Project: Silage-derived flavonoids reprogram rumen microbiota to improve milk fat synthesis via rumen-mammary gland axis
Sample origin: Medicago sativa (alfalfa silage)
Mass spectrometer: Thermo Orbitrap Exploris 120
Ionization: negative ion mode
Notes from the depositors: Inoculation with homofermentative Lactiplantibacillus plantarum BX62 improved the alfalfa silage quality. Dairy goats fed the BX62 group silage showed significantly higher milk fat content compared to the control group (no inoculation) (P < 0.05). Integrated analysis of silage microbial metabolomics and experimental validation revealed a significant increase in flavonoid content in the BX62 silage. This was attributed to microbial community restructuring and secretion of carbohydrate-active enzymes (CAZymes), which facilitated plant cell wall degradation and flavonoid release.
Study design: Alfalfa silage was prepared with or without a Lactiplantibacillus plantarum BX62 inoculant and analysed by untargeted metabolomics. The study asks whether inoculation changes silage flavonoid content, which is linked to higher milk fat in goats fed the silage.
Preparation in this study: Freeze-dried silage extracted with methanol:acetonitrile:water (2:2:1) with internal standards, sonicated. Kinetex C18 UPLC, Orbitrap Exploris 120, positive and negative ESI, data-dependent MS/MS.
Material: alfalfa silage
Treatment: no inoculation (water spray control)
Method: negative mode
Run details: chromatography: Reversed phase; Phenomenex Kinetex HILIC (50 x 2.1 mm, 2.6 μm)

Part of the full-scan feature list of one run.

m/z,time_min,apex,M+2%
184.886,0.30,1.4e6,-
236.991,0.31,4.3e6,-
283.027,0.31,3.4e6,13
308.931,0.31,1.4e6,-
379.002,0.32,5.8e6,33
348.984,0.32,2.7e6,-
332.975,0.32,1.5e6,-
425.038,0.32,1.4e6,28
323.962,0.32,1.4e6,-
383.028,0.32,1.4e6,37
203.999,0.32,1.1e6,-
461.003,0.33,2.6e6,-
488.021,0.33,2.6e6,48
463.001,0.33,2.1e6,33
561.003,0.33,1.9e6,-
563.001,0.33,1.9e6,37
626.029,0.33,1.6e6,-
588.021,0.33,1.3e6,-
562.004,0.33,1.3e6,-
590.020,0.33,1.2e6,-
446.011,0.33,1.0e6,51
525.026,0.33,7.8e6,-
628.059,0.33,7.5e6,-
527.024,0.33,6.1e6,21
526.027,0.33,5.0e6,-
601.025,0.33,4.7e6,47
401.026,0.33,3.6e6,42
687.048,0.33,2.6e6,-
727.059,0.33,2.6e6,-
669.037,0.33,2.6e6,-
729.058,0.33,2.6e6,37
667.038,0.33,2.5e6,-
313.025,0.33,2.3e6,28
543.037,0.33,2.2e6,65
625.028,0.33,2.2e6,-
685.051,0.33,2.1e6,-
643.036,0.33,2.1e6,60
627.027,0.33,2.1e6,-
668.040,0.33,2.1e6,-
728.061,0.33,2.0e6,-
683.023,0.33,1.9e6,-
686.051,0.33,1.8e6,-
743.038,0.33,1.7e6,96
684.024,0.33,1.6e6,-
685.017,0.33,1.5e6,-
517.000,0.33,1.3e6,-
829.061,0.33,1.2e6,-
787.050,0.33,1.2e6,-
187.009,0.33,1.2e6,-
583.025,0.33,1.2e6,-
483.016,0.33,1.2e6,-
418.992,0.33,1.1e6,-
447.033,0.33,1.1e6,-
785.054,0.33,9.6e5,-
471.031,0.33,9.5e5,-
316.012,0.34,4.1e6,26
420.962,0.34,3.9e6,42
329.020,0.34,3.6e6,28
347.031,0.34,2.8e6,-
238.971,0.34,2.6e6,-
429.120,0.34,2.5e6,33
174.001,0.34,2.3e6,-
541.013,0.34,2.1e6,-
274.002,0.34,2.0e6,-
336.939,0.34,1.8e6,-
305.018,0.34,1.8e6,-
287.010,0.34,1.7e6,-
441.013,0.34,1.6e6,-
273.093,0.34,1.6e6,-
543.011,0.34,1.4e6,-
415.104,0.34,1.4e6,-
306.998,0.34,1.2e6,-
399.002,0.34,1.2e6,-
571.131,0.34,1.1e6,-
387.109,0.34,9.6e5,-
296.944,0.35,5.0e6,32
322.985,0.35,3.8e6,-
287.108,0.35,3.2e6,-
98.955,0.35,2.9e6,-
299.001,0.35,2.3e6,39
280.975,0.35,2.2e6,-
315.038,0.35,1.7e6,-
229.997,0.35,1.6e6,-
334.969,0.35,1.4e6,-
243.017,0.35,7.2e6,-
178.977,0.35,6.6e6,-
373.046,0.35,5.4e6,23
294.947,0.35,5.1e6,-
501.144,0.35,4.6e6,-
262.056,0.35,4.5e6,-
189.975,0.35,3.7e6,-
249.061,0.35,3.5e6,-
152.936,0.35,3.2e6,-
223.045,0.35,2.5e6,-
154.933,0.35,2.2e6,-
311.997,0.35,1.6e6,-
177.981,0.35,1.5e6,-
275.124,0.35,1.5e6,-
254.934,0.35,1.5e6,-
252.937,0.35,1.4e6,-
115.003,0.35,1.1e6,-
281.087,0.36,5.7e6,-
231.035,0.36,5.6e6,11
233.066,0.36,3.2e6,-
191.019,0.36,2.0e6,-
206.007,0.36,1.7e6,-
163.024,0.36,1.1e6,-
274.957,0.36,1.1e6,-
114.019,0.36,1.1e6,-
147.049,0.36,9.5e5,-
108.901,0.36,7.9e6,-
222.977,0.36,7.2e6,-
74.024,0.36,6.6e6,-
105.019,0.36,4.7e6,-
110.898,0.36,4.6e6,-
320.038,0.36,3.3e6,-
243.918,0.36,2.9e6,-
323.037,0.36,2.6e6,-
224.974,0.36,2.6e6,-
206.991,0.36,1.6e6,-
353.048,0.36,1.4e6,-
245.915,0.36,1.3e6,-
205.962,0.36,1.2e6,-
244.067,0.36,1.1e6,-
245.042,0.36,1.1e6,-
219.030,0.36,9.8e5,-
132.946,0.37,4.6e6,-
247.021,0.37,4.5e6,-
145.098,0.37,4.0e6,-
276.048,0.37,3.8e6,-
319.054,0.37,3.0e6,-
161.972,0.37,2.9e6,-
204.978,0.37,2.4e6,-
329.012,0.37,2.3e6,-
113.035,0.37,2.3e6,-
191.983,0.37,2.0e6,-
290.063,0.37,1.8e6,-
267.962,0.37,1.7e6,-
293.027,0.37,1.3e6,-
175.988,0.37,1.3e6,-
333.105,0.37,1.2e6,-
358.038,0.37,1.2e6,-
206.975,0.37,1.1e6,-
172.001,0.37,9.9e5,-
262.032,0.37,9.6e5,-
74.024,0.38,7.9e6,-
162.956,0.38,7.3e6,-
187.001,0.38,6.9e6,-
216.027,0.38,6.8e6,-
306.058,0.38,4.9e6,-
259.033,0.38,4.5e6,-
186.017,0.38,3.0e6,-
200.032,0.38,2.9e6,-
359.022,0.38,2.4e6,-
171.014,0.38,2.2e6,-
339.176,0.38,2.0e6,-
145.061,0.38,1.9e6,-
260.061,0.38,1.9e6,-
263.016,0.38,1.6e6,-
202.012,0.38,1.5e6,-
418.060,0.38,1.3e6,-
388.049,0.38,1.3e6,-
207.086,0.38,1.2e6,-
274.077,0.38,1.1e6,-
288.059,0.38,1.1e6,-
227.032,0.38,1.1e6,-
246.037,0.38,8.0e6,-
151.060,0.38,6.9e6,-
268.103,0.38,4.4e6,-
230.043,0.38,4.2e6,-
312.129,0.38,3.1e6,-
402.196,0.38,3.0e6,-
147.066,0.38,2.4e6,-
273.085,0.38,2.3e6,-
302.064,0.38,2.1e6,-
261.058,0.38,1.9e6,-
389.033,0.38,1.6e6,-
252.108,0.38,1.6e6,-
290.072,0.38,1.6e6,-
259.069,0.38,1.6e6,-
226.069,0.38,1.5e6,-
419.058,0.38,1.4e6,-
187.037,0.38,1.3e6,-
255.073,0.38,1.1e6,-
243.074,0.38,9.6e5,-
242.042,0.39,6.6e6,-
163.060,0.39,5.8e6,-
164.038,0.39,4.9e6,-
181.071,0.39,4.2e6,-
211.081,0.39,3.2e6,-
342.175,0.39,3.1e6,-
149.053,0.39,3.0e6,-
121.050,0.39,2.3e6,-
247.013,0.39,2.1e6,-
286.077,0.39,2.0e6,-
266.123,0.39,1.9e6,-
278.123,0.39,1.5e6,-
294.118,0.39,1.1e6,-
315.104,0.39,1.1e6,-
311.181,0.39,1.0e6,-
